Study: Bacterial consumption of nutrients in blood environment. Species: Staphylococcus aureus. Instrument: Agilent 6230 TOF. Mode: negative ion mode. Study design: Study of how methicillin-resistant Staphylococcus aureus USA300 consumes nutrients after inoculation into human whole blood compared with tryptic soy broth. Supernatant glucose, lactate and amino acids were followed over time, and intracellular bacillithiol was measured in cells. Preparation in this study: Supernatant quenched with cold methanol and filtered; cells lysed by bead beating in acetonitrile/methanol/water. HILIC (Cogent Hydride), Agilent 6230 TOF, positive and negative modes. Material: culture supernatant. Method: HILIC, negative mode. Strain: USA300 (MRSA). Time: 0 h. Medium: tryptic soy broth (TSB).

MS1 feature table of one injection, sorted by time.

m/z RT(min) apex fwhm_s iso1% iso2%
945.416 10.80 1.5e4 7 59 22
429.132 10.82 8.3e3 7 - -
368.074 10.82 6.7e3 7 - -
310.114 10.84 2.9e4 9 18 -
264.109 10.84 2.7e4 8 18 -
297.101 10.84 2.4e4 5 - -
513.222 10.84 2.3e4 6 32 -
535.207 10.84 1.0e4 7 30 -
333.084 10.84 9.1e3 6 - -
355.061 10.84 7.8e3 7 - -
557.185 10.84 7.6e3 6 - -
768.895 10.85 1.1e4 9 79 -
420.164 10.87 2.1e4 6 29 79
277.107 10.89 2.7e4 7 - -
479.227 10.89 1.8e4 7 30 -
720.301 10.89 1.4e4 9 43 -
279.104 10.89 1.1e4 9 - -
355.121 10.90 2.0e4 7 - -
221.059 10.90 1.3e4 6 - -
1021.627 10.92 7.8e3 9 - -
818.407 10.94 4.8e4 6 44 17
638.267 10.94 4.7e4 6 34 38
648.296 10.94 3.6e4 7 38 10
840.389 10.94 2.4e4 7 42 19
716.284 10.94 1.3e4 6 40 -
706.255 10.94 1.2e4 7 39 58
678.276 10.94 1.2e4 7 - -
670.278 10.94 1.1e4 7 45 -
774.242 10.94 9.9e3 7 38 47
784.271 10.94 9.1e3 7 40 -
696.229 10.94 8.7e3 6 - -
1183.607 10.94 8.1e3 5 76 -
898.346 10.94 8.1e3 6 - -
722.251 10.94 6.7e3 6 - -
694.296 10.94 6.4e3 6 - -
419.091 10.95 9.4e3 6 - -
686.260 10.95 8.0e3 9 39 -
697.239 10.95 7.7e3 8 - -
764.214 10.95 6.8e3 6 - -
98.957 10.97 9.6e3 62 - -
291.121 10.99 2.2e4 7 - -
369.137 10.99 1.6e4 6 - -
493.242 10.99 9.6e3 6 32 -
571.130 10.99 7.0e3 8 - -
500.184 11.00 1.2e4 15 27 -
306.918 11.00 9.1e3 90 - -
756.266 11.00 6.9e3 11 - -
297.046 11.02 5.3e4 77 - -
154.972 11.02 1.6e4 86 - -
90.130 11.02 9.4e3 7 - -
499.010 11.02 8.8e3 95 - -
126.954 11.02 7.7e3 24 - -
566.999 11.02 6.3e3 94 - -
374.068 11.04 3.2e4 26 - -
958.971 11.04 2.7e4 138 - -
225.059 11.04 1.1e4 22 - -
316.947 11.04 9.4e3 98 - -
153.972 11.04 6.7e3 22 - -
577.028 11.04 6.7e3 26 - -
651.345 11.05 2.2e4 6 47 -
357.041 11.05 1.7e4 71 - -
498.174 11.05 1.7e4 62 - -
306.081 11.05 8.7e3 26 - -
375.065 11.09 1.6e4 26 - -
431.024 11.09 1.1e4 98 20 -
140.985 11.10 3.0e4 104 - -
104.953 11.10 2.8e4 94 - -
363.037 11.10 1.5e4 101 - -
499.172 11.10 9.5e3 71 - -
439.189 11.10 8.3e3 6 - -
298.049 11.10 7.8e3 28 - -
232.934 11.10 7.7e3 59 - -
420.997 11.10 7.1e3 77 - -
335.061 11.12 2.1e4 69 - -
351.098 11.12 1.0e4 6 - -
164.946 11.14 2.9e4 80 - -
550.261 11.14 2.1e4 6 27 -
651.242 11.14 8.7e3 6 - -
681.356 11.14 6.4e3 5 - -
172.940 11.15 3.3e4 26 - -
130.956 11.15 2.0e4 80 - -
629.260 11.15 1.6e4 6 - -
667.341 11.15 1.4e4 5 42 -
509.040 11.15 9.5e3 100 - -
121.943 11.15 8.9e3 25 - -
225.063 11.15 8.6e3 6 - -
208.932 11.17 1.9e4 25 - -
119.946 11.19 2.2e4 35 - -
103.975 11.19 6.6e3 27 - -
342.163 11.20 4.2e4 7 - -
264.147 11.20 3.9e4 5 - -
266.144 11.20 1.6e4 5 - -
210.963 11.20 1.5e4 6 - -
466.267 11.20 1.1e4 4 - -
238.930 11.20 1.1e4 90 - -
323.072 11.20 9.9e3 77 - -
397.082 11.25 1.3e4 5 - -
281.103 11.25 1.1e4 4 - -
319.066 11.25 6.6e3 5 - -
245.124 11.27 1.1e4 4 - -
463.197 11.27 1.1e4 5 - -
290.110 11.29 2.4e4 5 - -
316.114 11.29 2.0e4 7 - -
228.116 11.29 1.3e4 4 - -
301.129 11.30 4.0e4 8 25 -
293.099 11.30 3.9e4 6 - -
337.106 11.30 3.5e4 5 - -
415.123 11.30 2.8e4 5 - -
353.102 11.30 2.3e4 5 - -
371.122 11.30 1.8e4 4 - -
539.228 11.30 1.6e4 3 - -
352.091 11.30 1.5e4 8 - -
339.102 11.30 1.3e4 6 - -
431.118 11.30 1.2e4 8 - -
554.220 11.30 9.2e3 5 - -
260.124 11.30 8.2e3 7 - -
355.098 11.30 8.0e3 4 - -
673.316 11.32 5.4e4 4 36 -
375.151 11.32 2.7e4 5 - -
257.124 11.32 2.4e4 8 - -
695.300 11.32 1.8e4 3 - -
501.246 11.32 1.6e4 5 - -
335.151 11.32 1.2e4 12 - -
800.501 11.32 7.5e3 5 - -
434.169 11.32 6.2e3 6 - -
283.103 11.34 5.2e4 5 14 -
629.308 11.34 4.4e4 4 37 -
396.188 11.34 2.9e4 5 - -
373.207 11.34 2.6e4 5 - -
566.277 11.34 2.0e4 5 - -
330.141 11.34 2.0e4 5 - -
591.286 11.34 1.6e4 6 61 -
399.096 11.34 1.3e4 8 - -
402.192 11.34 1.1e4 10 - -
847.422 11.34 1.1e4 3 - -
762.348 11.34 1.0e4 4 - -
480.215 11.34 1.0e4 7 - -
515.266 11.34 8.3e3 4 - -
925.516 11.34 7.0e3 4 - -
423.224 11.35 5.6e4 7 23 -
380.228 11.35 3.1e4 5 - -
705.373 11.35 1.9e4 5 - -
803.421 11.35 1.5e4 4 - -
407.234 11.35 1.3e4 7 - -
359.193 11.35 1.0e4 6 - -
633.363 11.35 9.0e3 5 - -
774.445 11.35 8.8e3 4 - -
340.197 11.35 7.8e3 4 - -
758.450 11.35 6.8e3 4 - -
746.356 11.37 3.7e4 6 46 -
684.384 11.37 2.5e4 5 42 -
485.228 11.37 2.5e4 4 - -
471.242 11.37 2.3e4 4 - -
920.465 11.37 2.1e4 5 50 -
553.369 11.37 2.1e4 4 - -
812.433 11.37 1.8e4 7 50 -
674.402 11.37 1.5e4 4 - -
720.357 11.37 1.2e4 8 - -
292.165 11.37 9.5e3 5 - -
768.341 11.37 9.4e3 8 - -
546.251 11.37 9.2e3 8 - -
894.466 11.37 8.3e3 5 - -
615.366 11.37 8.2e3 6 - -
789.473 11.37 7.9e3 6 - -
1096.668 11.39 2.8e4 4 58 -
367.123 11.39 2.3e4 6 - -
922.553 11.39 2.2e4 4 54 -
748.443 11.39 2.2e4 4 - -
357.249 11.39 1.5e4 9 - -
408.198 11.39 1.4e4 5 - -
770.428 11.39 1.1e4 4 - -
642.328 11.39 1.0e4 4 - -
710.317 11.39 8.3e3 4 - -
632.298 11.39 8.0e3 8 - -
942.449 11.39 7.7e3 6 - -
751.388 11.39 7.6e3 5 - -
1094.576 11.39 6.7e3 5 - -
366.213 11.40 4.5e4 8 23 -
502.283 11.40 4.1e4 7 - -
676.392 11.40 3.7e4 7 33 -
350.155 11.40 2.5e4 9 - -
675.383 11.40 2.3e4 8 - -
640.402 11.40 1.9e4 6 - -
698.378 11.40 1.2e4 5 - -
286.186 11.40 7.0e3 4 - -
331.112 11.42 5.0e4 7 15 -
520.287 11.42 4.3e4 6 - -
731.414 11.42 1.9e4 7 34 45
753.396 11.42 7.3e3 9 43 -
271.069 11.42 7.2e3 9 - -
334.123 11.42 6.3e3 7 - -
393.219 11.44 5.1e4 8 - -
695.438 11.44 4.7e4 7 36 10
290.036 11.44 4.6e4 7 10 -
219.108 11.44 2.3e4 10 - -
222.048 11.44 2.0e4 11 - -
414.143 11.44 1.4e4 11 - -
544.304 11.44 1.0e4 6 - -
239.037 11.44 7.7e3 6 - -
317.143 11.44 7.3e3 6 - -
